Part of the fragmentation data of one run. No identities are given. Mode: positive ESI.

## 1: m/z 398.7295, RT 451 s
- strong (> 10 %): 398.7300
- weak (≤ 10 %): 382.7187; 383.2163; 301.1428; 212.0814; 253.1647; 383.7216; 310.1861; 318.6812; 275.0659; 371.2255; 294.1182; 301.2136; 360.6875; 375.7104; 298.2458; 294.6773; 248.1086

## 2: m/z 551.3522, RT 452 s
- strong (> 10 %): 551.3541; 398.7314; 399.2305
- weak (≤ 10 %): 399.7333; 287.1410; 465.2544; 291.1422; 318.6794; 289.1705; 211.0927; 233.1324; 260.1298; 549.3119; 139.0678; 214.1202; 457.2245; 155.0744; 199.1009

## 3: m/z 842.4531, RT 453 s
- strong (> 10 %): 796.4532; 842.4587; 797.4542; 780.4849; 667.3739; 798.4614; 298.2295; 466.2922; 764.4345; 484.2985
- weak (≤ 10 %): 538.1984; 668.3661; 802.4609; 353.2204; 765.4378; 669.3779; 839.5591; 461.2479

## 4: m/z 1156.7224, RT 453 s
- strong (> 10 %): 777.4800; 777.9799; 398.7293; 778.4818; 399.2333; 778.9825; 399.7314
- weak (≤ 10 %): 779.4836; 779.9735; 780.4832; 400.7306; 400.2375; 778.1520; 398.2100

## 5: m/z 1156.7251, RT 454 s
- strong (> 10 %): 777.4777; 777.9821; 398.7304; 778.4830; 399.2310; 778.9815
- weak (≤ 10 %): 779.4817; 399.7319; 779.9926; 400.2413; 780.4927; 400.7293

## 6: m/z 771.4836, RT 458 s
- strong (> 10 %): 771.4856; 298.2371; 629.4233; 139.1109; 171.1369; 630.4238; 398.7340
- weak (≤ 10 %): 291.1758; 111.1124; 296.2221; 169.1194; 768.4783; 299.2375; 769.5056; 360.2408; 134.0936; 399.2416; 759.5067

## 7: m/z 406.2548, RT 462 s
- strong (> 10 %): 406.2567; 346.2348; 144.1010
- weak (≤ 10 %): 348.2890; 321.2217; 166.0660; 253.1620; 320.1782; 344.9196; 318.2026; 107.0492; 271.0848; 347.2301; 348.2448; 321.1904

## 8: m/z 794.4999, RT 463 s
- strong (> 10 %): 794.5005
- weak (≤ 10 %): 697.2386; 426.7274; 567.7433; 498.2887; 135.1207; 792.5031; 375.2558; 728.4666; 384.1750

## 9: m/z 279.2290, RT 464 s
- strong (> 10 %): 149.0224; 121.0273; 279.2316; 277.1825
- weak (≤ 10 %): 149.1291; 135.1138; 205.0882; 119.0891; 261.2235; 184.1372; 277.2193

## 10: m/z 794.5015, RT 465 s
- strong (> 10 %): 794.5032
- weak (≤ 10 %): 792.4886; 376.2544; 230.1111; 657.8868; 382.1943; 715.8082; 661.2068; 233.9281; 265.1735; 508.2672; 490.3191; 507.2601; 327.1653; 479.2619

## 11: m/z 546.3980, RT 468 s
- strong (> 10 %): 529.3745; 134.0966; 546.4004; 247.2061; 465.3044; 121.0632; 530.3767; 177.1126; 133.0855; 165.0904; 403.2284; 469.3644; 405.3099; 248.2109; 147.0776; 291.2302; 449.2869; 466.3162

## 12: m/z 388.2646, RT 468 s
- strong (> 10 %): 388.2660; 134.0975; 327.1909
- weak (≤ 10 %): 331.2273; 325.0826; 117.0737; 145.0720; 171.1366; 246.1324; 131.0848; 173.9511; 366.7245; 217.0431; 125.0422; 126.0360; 266.2100; 357.2325; 356.1928

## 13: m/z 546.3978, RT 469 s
- strong (> 10 %): 546.3993; 529.3723; 134.0966; 530.3719; 465.3046; 135.0971; 403.2352; 165.0881; 177.1132; 121.0657; 465.8077; 133.0836; 481.3239; 493.2725; 405.3111; 469.3628; 222.1846; 247.2066

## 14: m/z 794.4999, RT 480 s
- strong (> 10 %): 794.5027
- weak (≤ 10 %): 507.2546; 384.1900; 406.2286; 497.2733; 300.2476; 498.2679; 299.2460; 490.3304; 338.2445; 791.4871; 462.3185; 405.3006; 327.1649; 766.4525; 767.4797

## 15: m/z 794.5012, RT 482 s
- strong (> 10 %): 794.5043
- weak (≤ 10 %): 384.1870; 498.2777; 497.2698; 521.3576; 630.4239; 432.3235; 507.2547; 239.1314; 742.8572; 756.6730; 405.7398; 776.4905; 651.4444; 792.6440; 462.3381; 221.0841; 453.2236

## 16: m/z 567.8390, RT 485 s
- strong (> 10 %): 565.3369; 564.8364; 565.8376; 567.8420; 330.6572; 334.2183; 331.1580
- weak (≤ 10 %): 450.2261; 285.1431; 377.2489; 293.1682; 377.7428; 419.0184; 291.1591; 455.2279; 518.1067; 464.2622; 294.1532

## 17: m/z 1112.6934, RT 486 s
- strong (> 10 %): 1112.6970
- weak (≤ 10 %): 470.3670; 622.3467; 883.8380; 509.3557; 1109.3672; 493.2572; 573.3633; 1103.0001; 1050.8340; 1110.1891; 564.8356; 565.8512; 644.3482; 484.2543; 1110.6880; 623.4050; 333.1930

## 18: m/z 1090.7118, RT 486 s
- strong (> 10 %): 469.3627; 961.6378; 622.3574; 134.0955; 291.1710; 470.3650; 437.3354; 493.2820; 630.4472; 222.1839; 962.6413; 171.1377; 254.2117; 332.1967; 623.3658; 1090.7126; 292.1739; 247.1836

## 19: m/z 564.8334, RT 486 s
- strong (> 10 %): 564.8347; 330.6598; 331.1586; 549.3222
- weak (≤ 10 %): 377.2408; 134.0956; 377.7458; 331.6633; 198.1414; 419.7584; 339.6616; 378.2444; 405.2188; 390.7103; 325.6890; 525.3325; 324.1368; 399.1961

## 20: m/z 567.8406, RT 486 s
- strong (> 10 %): 565.3366; 564.8346; 567.8417; 565.8376; 330.6568
- weak (≤ 10 %): 331.1580; 377.2458; 378.2414; 343.2271; 349.8457; 564.4028; 565.4686; 566.2830; 469.3559; 405.2148; 146.0967; 321.6510; 363.2291

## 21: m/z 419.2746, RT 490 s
- strong (> 10 %): 419.2755; 374.2131
- weak (≤ 10 %): 152.0555; 199.1281; 356.2001; 166.0667; 376.2117

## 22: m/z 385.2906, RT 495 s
- strong (> 10 %): 385.2921; 166.0658
- weak (≤ 10 %): 166.0992; 255.1371; 303.2721; 324.3186; 227.1272; 307.2307

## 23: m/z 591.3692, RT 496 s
- strong (> 10 %): 315.1617; 316.1651; 333.1716; 334.1772; 277.2161
- weak (≤ 10 %): 588.3386; 370.2140; 589.3699; 317.1681; 515.2495; 97.0970; 328.1703; 478.2292; 293.1701; 551.2756

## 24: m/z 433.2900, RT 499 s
- strong (> 10 %): 433.2931; 315.1672; 431.2503; 93.0692; 334.1811
- weak (≤ 10 %): 258.1255; 316.1731; 336.1849; 237.1640; 296.2066; 162.1449; 277.2155; 431.6579; 333.1688; 372.1362

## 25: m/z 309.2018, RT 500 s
- strong (> 10 %): 309.2012; 194.1879; 276.2315; 177.1620; 100.0717; 182.1589; 230.1652
- weak (≤ 10 %): 185.1298

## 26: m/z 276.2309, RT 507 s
- strong (> 10 %): 147.1153; 135.1158; 149.0245; 105.0686; 149.1318; 163.1467; 107.0844; 119.0849; 121.1018; 181.1208; 231.1764; 194.1945; 259.2123; 164.1520; 133.1008; 241.1977; 136.1158; 221.1570

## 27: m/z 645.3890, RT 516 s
- strong (> 10 %): 334.1917; 336.1867; 335.1919
- weak (≤ 10 %): 337.1896; 466.3960

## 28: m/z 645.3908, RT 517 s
- strong (> 10 %): 334.1908; 336.1862; 335.1961; 337.1960
- weak (≤ 10 %): 345.2400; 642.3098; 366.1189; 445.7298; 382.2179; 561.3210; 645.3881; 370.2566; 511.7967; 398.7586; 307.2033; 347.2412; 333.2326

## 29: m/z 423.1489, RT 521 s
- strong (> 10 %): 343.2234; 423.1463; 344.2251; 211.0944
- weak (≤ 10 %): 421.2565; 321.2433; 404.2507; 213.1589; 340.1723; 385.1492; 129.0681; 133.0893; 339.2830; 281.1424; 107.0849; 223.1091; 275.2050; 421.2262

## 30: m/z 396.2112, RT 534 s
- strong (> 10 %): 396.2131; 364.1862; 140.0530; 105.0687
- weak (≤ 10 %): 353.1734; 366.1827; 119.0849; 176.0282; 91.0533; 117.0668; 131.0843; 202.0438; 145.1001; 143.0831; 98.0043; 179.0312; 177.0344; 141.0651

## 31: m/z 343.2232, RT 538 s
- strong (> 10 %): 343.2232; 341.2527; 255.0737
- weak (≤ 10 %): 295.1426; 341.1496; 255.1975; 152.0555; 206.1604; 275.8305; 105.0692; 183.0276; 285.1622; 207.0650

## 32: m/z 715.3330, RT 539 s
- strong (> 10 %): 353.1714; 354.1768; 271.0944; 273.0332; 189.0159; 385.1550
- weak (≤ 10 %): 171.0005; 385.2402; 386.1591; 317.1807; 272.0974; 280.1323; 387.2390; 376.2301; 389.2650; 371.1723

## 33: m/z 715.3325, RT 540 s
- strong (> 10 %): 353.1718; 271.0918; 354.1780; 189.0169; 386.1540
- weak (≤ 10 %): 273.0303; 385.1540; 355.1803; 171.0000; 317.1825; 387.2388; 272.0955; 383.2495; 369.2346; 713.4487; 205.9492; 440.2719; 712.4722

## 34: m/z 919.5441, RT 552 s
- strong (> 10 %): 919.5450; 345.2330; 789.9847; 213.1083; 565.9672; 727.4652; 507.3342; 728.4860; 539.2977; 491.0887

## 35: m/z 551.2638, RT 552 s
- strong (> 10 %): 551.2635; 533.2523; 523.2664; 463.2131
- weak (≤ 10 %): 461.2276; 536.2486; 534.2579; 312.1916; 491.2297; 524.2719; 421.2169; 479.2375; 535.2630; 549.3105; 434.2451; 549.3648; 238.0558; 495.2559

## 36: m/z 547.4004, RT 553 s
- strong (> 10 %): 311.1882; 293.1770; 329.1972; 312.1901; 463.2093; 547.3990; 329.1686; 461.2440; 495.2668; 533.2485; 545.3755; 157.0370; 494.3024; 313.1982; 528.2593; 162.1244; 530.0618; 479.2761

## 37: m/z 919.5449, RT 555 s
- strong (> 10 %): 919.5477; 424.1880; 789.9851; 359.1914; 728.4637

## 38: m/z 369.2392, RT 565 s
- strong (> 10 %): 369.2383
- weak (≤ 10 %): 367.2824; 299.1901

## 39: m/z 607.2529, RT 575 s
- strong (> 10 %): 607.2534; 547.2338; 548.2374; 475.2106; 605.2366; 502.2307; 549.2433; 545.2170
- weak (≤ 10 %): 546.2206; 325.2126; 476.2172; 501.2258; 487.2099; 503.2384; 550.2410; 492.2459; 529.2203; 500.2217

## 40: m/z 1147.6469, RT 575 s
- strong (> 10 %): 360.2347; 361.2393; 1147.6530
- weak (≤ 10 %): 362.2319; 660.3545; 788.4276; 328.1514; 659.3378; 721.3989; 324.1901; 363.2336; 377.2301; 486.3535; 260.1519; 507.2490; 494.2931

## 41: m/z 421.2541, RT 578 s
- strong (> 10 %): 421.2537; 153.0540
- weak (≤ 10 %): 125.0569; 154.0605; 321.2390; 309.1306; 280.1041; 216.0858; 407.3309; 218.1078; 347.2054; 279.2401; 171.0694; 227.1324; 419.2755; 337.2021; 419.3229; 91.0531

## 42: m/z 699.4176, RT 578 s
- strong (> 10 %): 699.4171; 507.3258; 587.2929; 445.2898; 508.3321; 588.3045
- weak (≤ 10 %): 319.1891; 589.2993; 360.2389; 337.1977; 678.4431; 361.2310; 376.2458; 419.1237; 446.2928; 124.9998; 569.2833; 677.4197

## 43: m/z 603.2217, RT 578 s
- strong (> 10 %): 603.2209; 498.2014; 499.2096; 500.2186; 527.2057; 338.2077; 529.2197; 501.2296; 528.2144; 319.1891; 497.1965; 337.1996; 530.2189
- weak (≤ 10 %): 486.2016; 483.2028; 471.2178; 153.0599; 509.1904

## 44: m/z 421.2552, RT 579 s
- strong (> 10 %): 421.2555; 153.0560
- weak (≤ 10 %): 309.1346; 337.2000; 171.0667; 227.1342; 125.0584; 147.1176; 55.0198; 325.2976; 127.1122; 99.0408; 338.2055; 203.0619; 340.1686; 343.2275; 419.3052

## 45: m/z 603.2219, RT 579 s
- strong (> 10 %): 603.2222; 499.2094; 498.2053; 501.2291; 527.2102; 500.2197; 528.2125; 325.2120; 529.2169; 337.2040
- weak (≤ 10 %): 516.2158; 338.2056; 484.1905; 488.2191; 319.1889; 502.2319; 320.1997; 526.1982

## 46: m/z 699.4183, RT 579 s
- strong (> 10 %): 699.4202; 507.3288; 587.2894; 445.2885; 508.3325
- weak (≤ 10 %): 588.2956; 569.2786; 697.4758; 509.3327; 679.4532; 376.2281; 489.3112; 323.0810; 531.3311; 490.3204; 280.1355; 360.2337; 428.7137

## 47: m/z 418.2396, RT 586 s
- strong (> 10 %): 418.2427; 153.0540; 171.0651; 227.1263; 416.2758; 210.0564; 344.2177; 353.1341; 215.0726; 232.0766; 135.0468; 99.0175; 155.0714; 403.3462; 107.0492; 321.2425; 340.1825

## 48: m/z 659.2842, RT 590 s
- strong (> 10 %): 659.2880; 655.3947; 463.3014; 656.3970; 544.2696; 657.3955; 543.2742; 464.3081; 587.1881
- weak (≤ 10 %): 336.2197; 542.1843; 401.2642; 345.2484; 360.2320; 545.2841; 97.1010; 573.5018; 138.0635

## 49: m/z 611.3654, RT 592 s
- strong (> 10 %): 611.3683; 419.2780; 499.2460; 609.2636; 500.2484; 420.2802
- weak (≤ 10 %): 401.2656; 608.3393; 357.2466; 335.2103; 568.3273; 609.4642; 481.2477; 608.2814; 146.9802; 301.1380; 311.2977; 421.2820

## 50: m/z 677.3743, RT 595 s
- strong (> 10 %): 677.3758; 637.3052; 393.0822; 581.2479; 675.4772; 675.4392; 565.2537; 638.3132; 582.2413; 639.3137; 325.1171
- weak (≤ 10 %): 525.1800; 337.0288; 675.3601; 99.8700; 340.3177; 394.0904; 526.1778

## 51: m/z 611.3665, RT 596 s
- strong (> 10 %): 611.3674; 499.2425; 419.2804; 500.2451; 420.2755; 609.3453
- weak (≤ 10 %): 609.2591; 489.7109; 229.0148; 301.1700; 412.1706; 421.2896; 457.2586; 419.1854; 402.3064; 279.0622; 235.0415; 401.2664

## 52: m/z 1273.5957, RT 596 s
- strong (> 10 %): 639.2826; 637.3054; 640.2815; 638.3084; 581.2421; 641.2894; 1273.5930
- weak (≤ 10 %): 582.2424; 633.3441; 525.1757; 642.2906; 634.3511; 639.0788; 566.2457

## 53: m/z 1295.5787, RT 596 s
- strong (> 10 %): 659.2859; 660.2928; 1295.5825; 661.2904
- weak (≤ 10 %): 638.3046; 637.3058; 655.3159; 662.2878; 639.3194; 655.4087; 656.3945; 665.3058; 663.2731; 662.5181; 654.3193; 659.3831; 978.4570; 977.4316

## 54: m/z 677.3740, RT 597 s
- strong (> 10 %): 637.3028; 581.2411; 393.0859; 525.1835; 638.3085; 677.3779; 337.0245; 582.2452; 419.2721
- weak (≤ 10 %): 675.4593; 526.1845; 295.1054; 565.2395; 675.1945; 566.2850; 674.3876; 190.1675; 239.0525

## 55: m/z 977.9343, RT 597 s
- strong (> 10 %): 659.2896; 347.2547; 637.3041; 677.3774; 660.2840; 348.2581; 654.3231
- weak (≤ 10 %): 661.2829; 567.2840; 656.8888; 217.0813; 655.3146; 337.7764; 517.2831; 639.3056; 975.5747; 977.9357; 345.2382

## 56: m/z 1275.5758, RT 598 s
- strong (> 10 %): 639.2806; 640.2854; 637.3034; 641.2861
- weak (≤ 10 %): 581.2422; 638.3112; 633.3416; 1273.5992; 642.2820; 641.4580

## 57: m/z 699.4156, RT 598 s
- strong (> 10 %): 659.2875; 699.4245; 660.2897; 661.2889; 373.2709
- weak (≤ 10 %): 507.3265; 587.2971; 393.0794; 360.2310; 514.2682; 538.9445; 225.1726; 697.4457; 637.2943; 403.7274; 678.3069; 696.4846; 588.2964

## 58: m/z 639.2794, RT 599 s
- strong (> 10 %): 639.2794; 538.2554; 637.3077; 521.2544; 565.2416; 581.2444; 466.2324; 393.0870; 337.0226; 493.2578; 525.1795; 494.2677; 566.2491; 465.2280; 503.2386; 451.2161; 539.2614; 547.2369

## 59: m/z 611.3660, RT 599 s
- strong (> 10 %): 611.3668; 419.2765; 499.2469; 500.2428; 420.2794
- weak (≤ 10 %): 501.2525; 401.2696; 136.0726; 481.2344; 569.3607; 149.1001; 143.0930; 252.1124; 413.1273; 280.1260; 251.1653; 357.2362; 121.1010

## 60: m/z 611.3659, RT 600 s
- strong (> 10 %): 611.3668; 499.2440; 419.2757; 500.2456; 420.2809
- weak (≤ 10 %): 421.2866; 501.2466; 419.3386; 609.3618; 233.1596; 481.2421; 535.3320; 136.1306; 318.1527; 609.2811; 357.2356; 588.3937; 401.2663

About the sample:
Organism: Cyanobacteria
Instrument: maXis
Preparation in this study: Crude extracts of field-collected cyanobacteria analysed by LC-MS/MS on a Bruker maXis instrument.
Material: field-collected marine cyanobacteria crude extract
Method: maXis LC-MS/MS
Data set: Marine Cyanobacteria of Panamanian and Red Sea Origin
